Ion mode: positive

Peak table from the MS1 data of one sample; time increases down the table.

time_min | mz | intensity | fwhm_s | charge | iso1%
2.02 | 198.939 | 1.5e4 | 1 | - | -
2.02 | 188.919 | 1.4e4 | 2 | - | -
2.02 | 273.955 | 1.1e4 | 12 | - | -
2.02 | 77.038 | 8.9e3 | 3 | - | -
2.02 | 255.942 | 9.1e3 | 4 | - | -
2.02 | 185.022 | 5.9e3 | 63 | - | -
2.03 | 389.238 | 1.2e4 | 2 | - | -
2.03 | 160.986 | 1.1e4 | 25 | - | -
2.03 | 370.729 | 9.9e3 | 2 | 2 | 60
2.03 | 339.112 | 9.2e3 | 2 | - | -
2.03 | 236.070 | 7.7e3 | 4 | - | -
2.03 | 279.092 | 7.2e3 | 7 | - | -
2.03 | 314.141 | 5.4e3 | 2 | - | -
2.03 | 403.233 | 4.6e3 | 3 | - | -
2.04 | 427.223 | 1.4e4 | 2 | 2 | 44
2.04 | 186.118 | 1.1e4 | 3 | 2 | 24
2.04 | 315.678 | 1.0e4 | 2 | - | -
2.04 | 470.739 | 9.5e3 | 2 | 2 | 49
2.04 | 139.018 | 7.6e3 | 228 | - | -
2.04 | 329.673 | 5.8e3 | 2 | - | -
2.04 | 163.116 | 5.3e3 | 3 | - | -
2.04 | 218.151 | 5.2e3 | 5 | - | -
2.05 | 344.188 | 6.3e3 | 3 | 3 | 58
2.05 | 247.128 | 2.6e4 | 2 | 1 | 10
2.05 | 472.239 | 1.9e4 | 2 | 1 | 21
2.05 | 376.170 | 1.5e4 | 2 | 1 | 16
2.05 | 201.123 | 1.0e4 | 3 | 1 | 15
2.05 | 273.058 | 9.8e3 | 2 | - | -
2.05 | 187.098 | 8.4e3 | 2 | 2 | 24
2.05 | 390.191 | 8.2e3 | 2 | 1 | 34
2.06 | 372.687 | 1.0e4 | 2 | 2 | 37
2.06 | 496.581 | 8.3e3 | 2 | - | -
2.06 | 372.939 | 7.6e3 | 2 | - | -
2.06 | 236.073 | 6.6e3 | 5 | - | -
2.06 | 137.045 | 6.5e3 | 2 | - | -
2.06 | 311.125 | 1.7e4 | 2 | 1 | 15
2.06 | 348.175 | 4.8e3 | 4 | - | -
2.07 | 333.075 | 8.0e3 | 2 | 1 | 18
2.07 | 407.227 | 6.7e3 | 3 | - | -
2.07 | 317.109 | 5.9e3 | 2 | - | -
